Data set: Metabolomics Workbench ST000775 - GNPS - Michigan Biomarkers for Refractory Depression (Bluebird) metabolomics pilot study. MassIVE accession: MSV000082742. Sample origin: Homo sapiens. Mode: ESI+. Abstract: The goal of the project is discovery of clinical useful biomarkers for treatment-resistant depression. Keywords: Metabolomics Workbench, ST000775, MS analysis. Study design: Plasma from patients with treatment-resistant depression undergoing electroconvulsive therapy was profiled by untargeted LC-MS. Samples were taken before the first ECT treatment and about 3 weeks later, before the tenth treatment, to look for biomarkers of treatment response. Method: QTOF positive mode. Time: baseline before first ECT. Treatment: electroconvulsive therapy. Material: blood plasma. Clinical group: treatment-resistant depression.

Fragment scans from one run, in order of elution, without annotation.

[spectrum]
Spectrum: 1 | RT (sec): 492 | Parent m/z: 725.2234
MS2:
59.063 0.17,
324.899 0.04,
342.922 0.02,
426.332 0.02,
427.010 0.33,
445.010 0.03,
452.323 0.02,
501.396 0.02,
542.492 0.06,
577.497 0.02,
584.482 0.02,
603.028 0.26,
621.039 0.55,
621.079 0.07,
643.518 0.36,
664.984 0.03,
665.007 0.05,
665.041 0.02,
665.452 0.02,
666.475 0.06,
725.225 1.00

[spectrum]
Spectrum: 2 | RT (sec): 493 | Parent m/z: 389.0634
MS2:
116.969 0.30,
134.979 0.05,
195.036 1.00,
371.053 0.21,
389.065 0.07

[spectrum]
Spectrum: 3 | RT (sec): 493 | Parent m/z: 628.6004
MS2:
89.060 0.01,
207.030 0.01,
252.275 0.01,
262.255 0.19,
264.268 0.15,
327.288 0.07,
328.288 0.02,
328.305 0.03,
329.293 0.02,
337.275 0.01,
339.279 0.01,
339.298 0.01,
340.291 0.06,
341.294 0.04,
369.333 0.02,
369.340 0.02,
369.353 0.01,
369.378 0.01,
411.351 0.05,
415.260 0.01,
426.267 0.01,
439.391 0.01,
440.870 0.02,
447.124 0.02,
467.409 0.01,
591.542 0.01,
592.558 0.02,
593.539 0.26,
598.588 0.01,
598.608 0.01,
610.574 0.02,
610.601 0.03,
611.479 0.01,
611.519 0.02,
611.533 0.02,
628.596 1.00

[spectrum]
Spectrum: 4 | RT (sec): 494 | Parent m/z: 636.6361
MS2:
59.063 0.13,
147.114 0.02,
153.126 0.01,
195.032 0.02,
217.028 0.02,
263.231 0.02,
264.270 0.07,
282.276 0.05,
313.268 0.02,
337.249 0.01,
337.268 0.01,
337.289 0.03,
339.281 0.08,
339.303 0.05,
369.357 0.10,
430.388 0.06,
541.467 0.01,
600.634 0.03,
601.517 0.11,
601.549 0.02,
618.585 0.05,
618.621 0.12,
618.663 0.02,
619.506 0.02,
619.639 0.03,
634.633 0.01,
636.630 1.00

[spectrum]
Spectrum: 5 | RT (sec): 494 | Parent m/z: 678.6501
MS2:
59.062 0.11,
135.116 0.06,
237.225 0.07,
263.232 0.04,
355.321 0.06,
379.276 0.10,
379.305 0.04,
381.299 0.53,
383.316 0.16,
405.294 0.18,
407.312 0.56,
409.333 0.08,
433.329 0.11,
435.341 0.05,
437.369 0.03,
461.365 0.06,
463.368 0.03,
463.388 0.03,
489.381 0.07,
491.387 0.07,
491.417 0.04,
493.425 0.04,
545.452 0.08,
545.474 0.05,
573.486 0.68,
579.561 0.09,
580.492 0.04,
580.534 0.22,
580.577 0.08,
601.517 0.04,
601.541 0.06,
618.197 0.06,
643.528 0.06,
661.541 0.11,
661.565 0.09,
678.640 1.00

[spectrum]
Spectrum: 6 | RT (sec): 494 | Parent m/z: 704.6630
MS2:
59.063 0.10,
95.085 0.01,
184.072 0.08,
185.080 0.02,
262.258 0.01,
318.224 0.01,
335.209 0.01,
369.336 0.01,
370.339 0.01,
370.360 0.01,
381.304 0.01,
384.325 0.01,
385.308 0.01,
599.493 0.01,
605.618 0.01,
628.593 0.06,
704.660 1.00

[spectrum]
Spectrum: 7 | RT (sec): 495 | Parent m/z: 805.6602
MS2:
59.062 0.10,
184.073 1.00,
185.075 0.37,
186.076 0.11,
195.033 0.07,
429.367 0.05,
618.612 0.05,
622.484 0.12,
746.463 0.24,
746.541 0.04,
747.595 0.16,
787.702 0.10,
788.475 0.11,
795.624 0.06

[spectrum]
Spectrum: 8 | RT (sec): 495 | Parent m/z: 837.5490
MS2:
654.612 0.50,
778.605 1.00,
834.986 0.04

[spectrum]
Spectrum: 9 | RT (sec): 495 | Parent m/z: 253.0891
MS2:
59.063 0.44,
88.938 0.03,
116.968 0.73,
134.979 0.06,
195.036 1.00,
253.090 0.11

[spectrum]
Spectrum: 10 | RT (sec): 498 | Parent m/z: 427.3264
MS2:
86.098 0.01,
93.069 0.01,
95.087 0.01,
104.108 0.01,
118.922 0.03,
136.935 0.01,
162.947 0.17,
180.952 0.01,
184.075 0.02,
222.021 0.07,
232.991 0.02,
240.027 0.02,
252.151 0.01,
262.976 0.01,
264.272 0.09,
274.252 0.01,
339.049 0.01,
344.993 0.03,
376.378 0.03,
383.192 0.01,
397.819 0.02,
402.418 0.01,
406.331 0.03,
412.323 0.01,
418.320 0.24,
427.327 1.00

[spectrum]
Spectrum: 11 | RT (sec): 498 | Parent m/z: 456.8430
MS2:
162.946 0.10,
184.069 0.04,
222.017 0.07,
232.982 0.11,
232.991 0.04,
264.272 0.12,
265.281 0.07,
314.988 0.40,
396.994 0.51,
418.319 0.27,
418.829 0.03,
426.830 0.10,
427.325 1.00,
427.829 0.23,
436.340 0.06,
456.845 0.13

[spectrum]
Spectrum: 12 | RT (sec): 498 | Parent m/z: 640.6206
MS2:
195.038 0.03,
264.269 0.03,
265.258 0.02,
272.257 0.02,
282.281 0.06,
300.290 0.03,
311.258 0.02,
318.304 0.03,
339.287 0.03,
340.292 0.03,
340.352 0.02,
341.302 0.02,
604.601 0.07,
605.550 0.12,
622.608 0.47,
640.619 1.00

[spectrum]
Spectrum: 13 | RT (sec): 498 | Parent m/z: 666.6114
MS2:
59.064 0.04,
264.266 0.07,
282.279 0.10,
300.291 0.08,
318.297 0.04,
337.274 0.33,
339.291 0.03,
369.335 0.43,
630.614 0.12,
631.564 0.39,
648.621 1.00,
649.577 0.07

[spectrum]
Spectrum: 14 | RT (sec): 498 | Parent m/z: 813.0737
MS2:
184.074 1.00,
185.079 0.04,
264.270 0.04,
278.288 0.05,
632.634 0.05,
750.566 0.04,
778.616 0.04,
779.607 0.03,
786.589 0.04,
787.705 0.07,
788.616 0.04,
794.671 0.05,
795.661 0.03,
809.623 0.05,
810.589 0.05,
810.635 0.09

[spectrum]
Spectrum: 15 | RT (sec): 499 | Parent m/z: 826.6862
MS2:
184.074 0.29,
654.612 0.19,
778.604 0.36,
779.614 0.04,
815.697 1.00,
816.697 0.11

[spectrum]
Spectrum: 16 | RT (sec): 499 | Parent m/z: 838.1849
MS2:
654.611 0.60,
655.616 0.37,
778.603 1.00,
779.606 0.78,
838.178 0.16

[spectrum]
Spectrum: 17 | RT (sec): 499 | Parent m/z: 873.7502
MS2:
184.074 0.18,
815.697 1.00,
873.750 0.13

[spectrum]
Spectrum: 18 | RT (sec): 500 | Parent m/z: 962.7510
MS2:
184.075 0.09,
282.279 0.16,
583.506 0.09,
815.725 0.03,
837.696 0.04,
838.669 0.06,
838.695 0.07,
902.640 0.06,
903.705 0.04,
904.708 1.00,
913.680 0.06,
962.751 0.34

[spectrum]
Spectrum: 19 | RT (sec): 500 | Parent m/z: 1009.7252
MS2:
184.074 0.13,
815.697 1.00,
1009.724 0.21

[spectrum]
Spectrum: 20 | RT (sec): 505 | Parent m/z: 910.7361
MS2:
184.073 0.09,
492.369 0.18,
850.639 0.06,
852.677 1.00

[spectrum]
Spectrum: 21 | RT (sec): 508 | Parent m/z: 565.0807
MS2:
195.036 0.28,
268.949 0.04,
310.997 0.05,
329.009 0.13,
371.054 1.00

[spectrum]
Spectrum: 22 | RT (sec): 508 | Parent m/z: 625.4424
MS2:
165.091 0.29,
195.035 0.22,
196.042 0.01,
197.083 0.27,
237.083 0.48,
253.264 0.02,
264.265 0.04,
265.266 0.04,
266.274 0.03,
266.286 0.02,
284.294 0.02,
285.302 0.06,
324.337 0.02,
371.052 0.06,
371.080 0.02,
372.045 0.01,
373.070 0.02,
413.109 0.02,
429.349 0.02,
429.376 0.06,
431.108 0.27,
431.352 0.02,
459.332 0.02,
587.561 0.03,
606.620 0.02,
607.544 0.03,
607.609 0.29,
623.454 0.02,
625.443 1.00

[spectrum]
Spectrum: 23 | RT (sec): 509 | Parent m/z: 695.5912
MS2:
59.063 0.25,
580.534 0.62,
695.587 1.00

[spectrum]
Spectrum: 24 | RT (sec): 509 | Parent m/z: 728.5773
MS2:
59.062 0.01,
123.117 0.01,
131.091 0.01,
161.130 0.02,
293.231 0.02,
337.277 0.02,
383.311 0.15,
392.310 0.02,
429.298 0.03,
455.296 0.01,
455.325 0.04,
455.349 0.01,
457.334 0.04,
487.369 0.01,
499.364 0.01,
499.387 0.05,
505.422 0.20,
512.161 0.01,
523.470 0.01,
527.409 0.18,
534.550 0.01,
545.465 0.03,
551.492 0.02,
580.520 0.02,
587.527 0.01,
613.548 0.02,
623.517 0.02,
646.530 0.01,
646.559 0.04,
666.566 0.02,
668.493 0.01,
670.597 0.01,
711.533 0.02,
711.559 0.01,
711.598 0.01,
728.577 1.00

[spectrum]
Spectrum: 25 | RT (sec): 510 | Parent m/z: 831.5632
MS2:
116.968 0.07,
184.073 0.79,
185.076 0.21,
186.078 0.08,
195.036 1.00,
771.610 0.06,
813.722 0.06,
831.567 0.58

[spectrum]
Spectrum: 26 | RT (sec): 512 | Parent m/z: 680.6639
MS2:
59.063 0.20,
263.234 0.01,
264.269 0.02,
265.254 0.01,
381.299 0.32,
383.315 0.17,
407.314 0.04,
409.330 0.31,
427.007 0.01,
435.340 0.06,
437.362 0.04,
463.375 0.09,
465.392 0.02,
491.409 0.16,
493.423 0.09,
495.267 0.06,
519.437 0.08,
547.473 0.09,
551.326 0.05,
575.501 0.27,
581.596 0.01,
603.524 0.02,
603.550 0.01,
604.602 0.05,
607.393 0.07,
662.627 0.02,
662.653 0.01,
663.446 0.25,
663.544 0.03,
680.658 1.00

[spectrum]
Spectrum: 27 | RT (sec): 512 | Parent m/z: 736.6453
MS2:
100.113 0.18,
179.000 0.03,
184.077 0.03,
264.268 0.13,
265.273 0.12,
282.278 0.05,
283.278 0.02,
369.353 0.12,
431.283 0.05,
613.606 0.07,
630.622 0.10,
631.617 0.75,
648.606 0.02,
649.624 0.25,
683.559 0.04,
701.562 0.10,
701.594 0.03,
719.560 0.05,
734.192 0.03,
736.639 1.00

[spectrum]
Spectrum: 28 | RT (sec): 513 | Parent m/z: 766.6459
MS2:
161.132 0.16,
184.073 0.11,
265.252 0.03,
285.240 0.05,
445.324 0.14,
467.371 0.71,
471.343 0.08,
473.359 0.28,
493.387 1.00,
499.378 0.13,
521.359 0.05,
523.372 0.04,
525.394 0.09,
527.392 0.05,
527.414 0.06,
543.436 0.82,
549.403 0.08,
551.497 0.04,
577.512 0.80,
580.523 0.04,
581.542 0.08,
625.508 0.06,
749.579 0.15

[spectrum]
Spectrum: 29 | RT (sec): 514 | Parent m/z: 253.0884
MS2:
59.063 0.43,
88.937 0.03,
114.953 0.03,
116.969 0.73,
134.979 0.07,
195.037 1.00,
253.089 0.14

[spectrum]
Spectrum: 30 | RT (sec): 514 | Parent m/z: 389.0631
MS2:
116.968 0.27,
134.979 0.04,
195.036 1.00,
371.054 0.22,
389.065 0.07
